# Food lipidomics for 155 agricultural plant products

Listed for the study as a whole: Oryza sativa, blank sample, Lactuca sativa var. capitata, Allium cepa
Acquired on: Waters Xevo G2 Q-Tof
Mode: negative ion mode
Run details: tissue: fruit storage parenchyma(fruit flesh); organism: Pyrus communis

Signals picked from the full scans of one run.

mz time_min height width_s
127.053 13.56 1.4e2 2
180.924 13.57 4.1e2 2
243.895 13.57 3.5e2 2
232.766 13.58 2.4e2 2
136.864 13.58 2.3e2 2
121.043 13.58 1.3e2 4
197.805 13.58 2.9e2 3
199.806 13.58 2.4e2 4
134.866 13.59 4.1e2 2
187.856 13.59 2.9e2 1
219.846 13.60 3.9e2 2
133.013 13.60 1.8e2 3
182.922 13.60 3.6e2 2
320.714 13.60 2.4e2 6
324.713 13.61 2.1e2 1
109.036 13.61 4.1e2 2
106.038 13.61 2.4e2 1
180.922 13.61 2.0e2 2
137.007 13.61 1.8e2 5
182.918 13.62 1.9e2 1
322.716 13.62 3.4e2 5
121.039 13.62 1.7e2 2
148.056 13.62 1.4e2 1
136.052 13.63 2.4e2 1
197.809 13.63 3.2e2 2
303.937 13.63 1.5e2 2
106.043 13.63 1.4e2 4
143.866 13.64 1.9e2 2
166.913 13.65 2.2e2 2
160.842 13.65 3.8e2 2
318.718 13.65 2.0e2 2
189.859 13.65 1.9e2 3
276.742 13.66 2.6e2 2
143.862 13.66 2.7e2 2
166.904 13.66 1.4e2 2
320.719 13.67 2.9e2 3
187.864 13.68 3.9e2 2
160.844 13.68 3.4e2 2
141.863 13.68 3.0e2 1
195.809 13.68 2.2e2 3
107.025 13.69 1.9e2 4
142.882 13.69 1.7e2 6
159.068 13.70 1.4e2 2
212.879 13.70 1.7e2 2
189.856 13.71 2.7e2 1
136.051 13.71 1.2e2 2
197.811 13.71 3.6e2 1
182.918 13.71 3.5e2 2
141.866 13.71 2.2e2 3
178.976 13.72 3.2e2 2
132.869 13.72 3.2e2 2
162.836 13.72 2.3e2 2
206.977 13.72 1.2e2 2
121.043 13.72 1.4e2 3
320.718 13.73 3.6e2 1
144.884 13.73 2.2e2 2
119.027 13.73 1.5e2 1
146.942 13.73 2.8e2 1
221.838 13.73 1.5e2 1
219.845 13.73 5.1e2 1
278.739 13.74 3.3e2 2
210.949 13.74 3.3e2 5
137.007 13.74 2.9e2 1
174.953 13.74 1.5e2 3
136.863 13.75 2.9e2 2
166.909 13.75 1.6e2 3
168.887 13.75 2.8e2 3
261.883 13.76 1.1e2 2
232.765 13.76 2.8e2 2
144.023 13.77 1.5e2 1
148.046 13.77 1.2e2 1
144.880 13.77 3.2e2 3
123.056 13.77 1.3e2 2
182.954 13.77 1.1e2 3
180.921 13.78 5.0e2 3
210.955 13.78 3.6e2 2
107.025 13.79 3.2e2 2
134.030 13.79 2.6e2 1
276.739 13.80 1.3e2 2
322.713 13.80 3.1e2 4
168.885 13.80 1.7e2 2
162.841 13.80 2.0e2 5
134.036 13.81 1.7e2 1
133.018 13.81 1.4e2 2
197.809 13.82 3.7e2 7
178.981 13.82 2.4e2 3
322.719 13.82 2.6e2 2
261.900 13.82 1.1e2 2
136.860 13.83 1.8e2 2
121.038 13.83 2.0e2 2
146.964 13.83 1.8e2 2
187.865 13.84 1.8e2 2
143.865 13.84 1.6e2 2
214.880 13.85 2.8e2 2
180.923 13.85 3.1e2 6
182.925 13.85 1.3e2 1
134.867 13.85 4.9e2 3
178.973 13.86 1.5e2 3
322.717 13.86 3.9e2 2
206.969 13.86 3.6e2 2
